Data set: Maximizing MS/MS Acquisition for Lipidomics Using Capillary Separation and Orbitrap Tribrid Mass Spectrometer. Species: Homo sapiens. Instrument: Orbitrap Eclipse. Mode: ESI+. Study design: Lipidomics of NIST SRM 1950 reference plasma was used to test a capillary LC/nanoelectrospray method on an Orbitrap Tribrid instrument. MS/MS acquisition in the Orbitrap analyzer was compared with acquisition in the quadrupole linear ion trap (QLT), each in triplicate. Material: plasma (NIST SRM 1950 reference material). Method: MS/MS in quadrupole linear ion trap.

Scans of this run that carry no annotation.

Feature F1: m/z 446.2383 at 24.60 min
strong (>30%): 359.997 359.036 203.002 99.029 73.042
medium (5-30%): 342.218 326.161 205.088 204.045 167.068 150.033 149.029 139.037 91.044

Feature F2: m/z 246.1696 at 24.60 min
strong (>30%): 115.119 69.027
medium (5-30%): 218.092 204.037 168.979 161.955 147.082 111.097 101.028 97.046 94.997 83.105 72.970 54.974

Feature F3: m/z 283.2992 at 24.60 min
strong (>30%): 141.994 88.074
medium (5-30%): 54.927
weak (<5%): 97.082 83.075 70.974 69.039 57.031

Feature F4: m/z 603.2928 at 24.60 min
strong (>30%): 265.236 247.267 135.049 121.013 111.104 109.114 97.075 95.074 83.057 81.103 69.059 67.040
medium (5-30%): 287.250 149.091

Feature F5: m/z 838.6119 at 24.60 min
strong (>30%): 184.022
medium (5-30%): 578.614 186.080 185.096 86.060
weak (<5%): 780.343 597.533 577.466 555.547 341.296 290.149 187.104 125.090

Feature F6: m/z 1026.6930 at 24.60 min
strong (>30%): 522.497
medium (5-30%): 771.823 736.113 572.358 540.577 522.929 284.166 184.216
weak (<5%): 626.564 570.924 478.867 266.327 254.195 86.100

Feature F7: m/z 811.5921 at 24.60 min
strong (>30%): 185.056 184.091
medium (5-30%): 186.070 86.069
weak (<5%): 186.935 125.047

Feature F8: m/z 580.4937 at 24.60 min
strong (>30%): 545.475 337.313 283.280
medium (5-30%): 263.196 121.148 109.060 95.056 81.030
weak (<5%): 245.170 209.256 191.202 123.088 97.045 83.087

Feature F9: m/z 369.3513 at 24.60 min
strong (>30%): 285.047 147.029 129.026 111.074 101.101
medium (5-30%): 357.762 355.061 301.030 166.977 162.092 149.005 91.093 73.063 56.961

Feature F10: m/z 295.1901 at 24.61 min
strong (>30%): 225.005
medium (5-30%): 295.189 227.053 90.993 73.037 57.005
weak (<5%): 249.104 228.974 221.072

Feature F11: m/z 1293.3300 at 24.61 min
strong (>30%): 772.231 534.101 490.077
medium (5-30%): 944.874 772.713 576.522 573.740 534.479 522.307 521.882 294.086 268.164 140.090 126.094

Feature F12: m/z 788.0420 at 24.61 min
strong (>30%): 310.325 267.263
medium (5-30%): 292.364 266.231 185.098 184.129 122.960 109.116 97.111 95.134 80.987
weak (<5%): 111.052 85.042 70.960

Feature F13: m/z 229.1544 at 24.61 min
strong (>30%): 100.064
medium (5-30%): 173.122 150.989 114.986 114.067 108.091 95.029 68.985 54.919
weak (<5%): 159.188 142.088 88.106 83.102 56.962

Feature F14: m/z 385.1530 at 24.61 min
strong (>30%): 301.107 241.113 227.022 224.984 223.108 149.021
medium (5-30%): 369.410 331.247 298.020 297.180 226.055 167.054 91.111 73.098

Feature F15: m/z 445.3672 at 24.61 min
strong (>30%): 358.964 204.160 203.068
medium (5-30%): 341.167 324.994 225.055 186.163 185.070 166.961 149.019 139.062 91.096 73.006 71.036

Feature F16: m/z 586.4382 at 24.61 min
strong (>30%): 530.421 474.348
medium (5-30%): 418.263
weak (<5%): 568.410 530.934 425.324 397.356 314.265 95.056

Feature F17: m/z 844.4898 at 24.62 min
strong (>30%): 661.433 264.306 184.039
medium (5-30%): 844.487 520.509 349.081 184.923 86.025
weak (<5%): 661.897 560.300 531.177 504.403 367.250 252.037

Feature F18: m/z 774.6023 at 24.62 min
strong (>30%): 184.028
medium (5-30%): 426.829 388.170 185.021 86.041
weak (<5%): 716.666 716.168 634.355 578.942 511.072 510.752 468.865 385.180 93.070

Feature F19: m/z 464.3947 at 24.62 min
strong (>30%): 360.964
medium (5-30%): 447.176 435.315 431.234 430.905 429.764 359.986 358.938 343.090 198.921 171.126 148.994 91.002 72.986

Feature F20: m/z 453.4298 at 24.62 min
strong (>30%): 435.420 397.190 341.101 97.107
medium (5-30%): 383.668 355.729 243.271 210.104 113.124 109.130 81.055 71.036 68.998 56.932

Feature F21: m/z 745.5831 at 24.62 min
strong (>30%): 621.551 184.058
medium (5-30%): 599.483 185.031 146.969
weak (<5%): 313.248 186.012 125.040

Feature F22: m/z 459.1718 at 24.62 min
strong (>30%): 383.340 299.989 238.958 226.057 225.053 159.015
medium (5-30%): 299.024 296.036 240.058 221.140 167.018 149.965 149.086 72.991

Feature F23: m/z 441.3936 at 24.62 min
strong (>30%): 381.250 158.980 111.060 98.975
medium (5-30%): 385.200 371.895 352.246 351.906 128.994 109.021 101.039 83.039 68.988 57.031

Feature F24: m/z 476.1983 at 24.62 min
strong (>30%): 372.095 302.066 298.152 297.190 240.015 228.029 226.898 226.028 222.114 202.067 151.082 149.014 142.036 86.089

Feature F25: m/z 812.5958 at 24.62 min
strong (>30%): 186.015 185.081 184.119
medium (5-30%): 187.126 86.096
weak (<5%): 87.112

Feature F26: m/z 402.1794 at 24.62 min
strong (>30%): 300.072 296.135 240.029 239.001 226.029 225.028 222.133 221.067 99.016
medium (5-30%): 347.103 313.985 295.096 167.040 149.047

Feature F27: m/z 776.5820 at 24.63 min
strong (>30%): 184.069
medium (5-30%): 717.542 593.529 86.087
weak (<5%): 571.577 185.163 146.965 124.989

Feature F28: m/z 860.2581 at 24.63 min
strong (>30%): 184.095
medium (5-30%): 622.032 502.359 306.050 300.239 239.208 123.133 109.113 97.115 95.113 86.016 85.092 82.946 81.061

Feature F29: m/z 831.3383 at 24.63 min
strong (>30%): 648.561
medium (5-30%): 772.574 647.618 626.575 298.346 184.063 146.958 86.096
weak (<5%): 771.442 549.304 339.247 310.308 71.031

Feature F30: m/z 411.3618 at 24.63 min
strong (>30%): 376.296 327.060 113.105 99.077 95.121 85.005 81.093 70.999 67.052 57.036
medium (5-30%): 393.113 369.159 175.094 73.979

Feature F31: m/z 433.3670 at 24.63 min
strong (>30%): 167.029 149.026 135.119 120.050 119.130 71.047 56.992
medium (5-30%): 415.248 150.974 136.084 111.110 97.030 82.948 69.009

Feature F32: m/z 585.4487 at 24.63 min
strong (>30%): 529.416 473.355
medium (5-30%): 567.571 528.279 511.255 472.270 419.126 363.152 359.203 287.251 202.149 184.127 123.097 107.066

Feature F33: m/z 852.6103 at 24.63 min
strong (>30%): 671.592 184.052
medium (5-30%): 795.492 577.580 186.036 185.100 146.949 86.007
weak (<5%): 649.652 305.997 124.885

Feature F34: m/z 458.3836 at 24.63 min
strong (>30%): 458.385 308.295 203.109 181.087 127.011
medium (5-30%): 402.287 199.138 185.088 153.030 139.163 119.046 111.095 109.135 71.081

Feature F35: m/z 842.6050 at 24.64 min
strong (>30%): 184.029
medium (5-30%): 659.529
weak (<5%): 796.741 783.575 586.190 575.625 558.282 532.262 507.258 503.305 502.263 478.328 426.187 267.865

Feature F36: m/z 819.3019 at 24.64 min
strong (>30%): 184.072
medium (5-30%): 259.208 258.315 185.065 86.085
weak (<5%): 636.490 355.023 146.966 125.094

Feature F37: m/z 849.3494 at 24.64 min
strong (>30%): 781.583 185.109 184.040
medium (5-30%): 790.735 790.387 722.596 666.557 598.475 576.768 576.366 555.472 415.246 239.019 86.012

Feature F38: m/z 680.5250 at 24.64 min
strong (>30%): 624.448 568.381 556.511 512.453 512.149 511.358 359.376 246.870 183.977 130.873 109.147 95.004 67.100
medium (5-30%): 455.947

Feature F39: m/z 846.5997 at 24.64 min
strong (>30%): 663.498 184.017
medium (5-30%): 787.673 787.344 265.188 162.958
weak (<5%): 788.054 661.455 504.512 351.213 299.084 239.129 220.866 196.108

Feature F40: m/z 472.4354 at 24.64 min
strong (>30%): 454.519 454.123 416.194 400.976 384.878 360.122 346.069 231.231 213.122 165.022 156.908 139.120 102.124 56.991

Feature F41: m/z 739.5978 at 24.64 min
strong (>30%): 184.069
medium (5-30%): 186.097 185.062
weak (<5%): 600.575 124.977 86.082

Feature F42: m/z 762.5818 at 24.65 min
strong (>30%): 186.085 185.079 184.024
medium (5-30%): 187.056
weak (<5%): 579.520

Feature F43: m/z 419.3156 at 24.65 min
strong (>30%): 403.392 172.108 171.088 149.935 148.984 71.041 57.027
medium (5-30%): 151.000 123.035 108.995 89.038 83.067 71.937 69.101

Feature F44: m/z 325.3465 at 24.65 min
strong (>30%): 111.073 109.105 97.086 84.987 83.097 71.017 68.969 56.977 54.959
medium (5-30%): 251.268 213.229 153.023 123.071 95.111

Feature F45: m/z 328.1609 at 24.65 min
strong (>30%): 239.117 225.016 221.134
medium (5-30%): 233.956 226.990 202.062 123.005 111.115 98.948 90.968 73.001 56.923
weak (<5%): 311.234 102.129

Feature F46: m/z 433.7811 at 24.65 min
strong (>30%): 98.989
medium (5-30%): 384.799 325.176 284.824 210.940 208.936 202.123 184.102 123.064 101.986 76.941
weak (<5%): 347.770 145.026 84.103

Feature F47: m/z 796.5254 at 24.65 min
strong (>30%): 184.069
medium (5-30%): 738.535 185.003 162.871 86.088
weak (<5%): 673.562 614.424 576.545 198.053 125.088

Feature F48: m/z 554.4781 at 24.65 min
strong (>30%): 536.860 536.447 519.459 501.311 495.235 355.048 340.252 339.205 311.296 298.991 297.148 241.044 223.131 111.035

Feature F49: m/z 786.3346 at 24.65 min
strong (>30%): 184.072
medium (5-30%): 186.032 184.998 86.104
weak (<5%): 125.087

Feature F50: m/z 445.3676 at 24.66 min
strong (>30%): 359.975 204.131 203.058 99.084
medium (5-30%): 430.146 358.875 342.055 205.127 167.995 166.934 150.052 148.998 91.072 72.968

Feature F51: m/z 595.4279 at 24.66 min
strong (>30%): 539.420 483.336
medium (5-30%): 427.365
weak (<5%): 482.867 300.132 189.012 184.024 111.028 70.951

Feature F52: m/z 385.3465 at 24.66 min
strong (>30%): 239.066 225.046 221.078
medium (5-30%): 298.987 295.058 226.998 167.056 148.952 99.034 90.974 72.958
weak (<5%): 367.426 281.072 229.063

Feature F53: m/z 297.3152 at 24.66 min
strong (>30%): 227.094 225.022
medium (5-30%): 229.047 225.929 133.101 97.038 91.098 83.069 80.996 72.999 70.965 68.930 56.964 54.899

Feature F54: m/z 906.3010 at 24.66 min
strong (>30%): 359.009 305.968 238.979 225.153 167.019 149.010
medium (5-30%): 629.531 358.665 355.259 354.926 345.063 299.159 284.690 184.197

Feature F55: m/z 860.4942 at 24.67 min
strong (>30%): 502.315 478.295 285.995 241.916 184.140 86.019
medium (5-30%): 552.256 534.325 496.456 496.058 282.214 260.047 183.833
weak (<5%): 478.665

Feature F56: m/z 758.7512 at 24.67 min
strong (>30%): 496.415 125.902 100.061 98.092 88.895 88.002 86.878
medium (5-30%): 502.393 478.372 128.061 127.122 107.017 104.951 97.099

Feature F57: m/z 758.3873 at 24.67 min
strong (>30%): 575.563 502.410 496.392 478.433 127.990 126.846 100.023 87.962
medium (5-30%): 520.361 313.310 185.861 106.897 104.862 85.917

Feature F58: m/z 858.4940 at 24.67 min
strong (>30%): 184.077
medium (5-30%): 675.703 575.548 503.438 284.062 268.017 146.994 104.030 86.094
weak (<5%): 799.557 525.115 431.280 293.941 266.891

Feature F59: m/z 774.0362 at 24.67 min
strong (>30%): 715.999 605.991 578.852 542.959 515.056 510.901 472.948 468.835 441.820 426.722 399.833 384.929 299.143 183.984

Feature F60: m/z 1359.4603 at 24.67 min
strong (>30%): 675.883 649.071 617.114 616.795 589.873 588.829 575.660 574.894 549.874 546.961 532.796 504.729 461.731 183.985
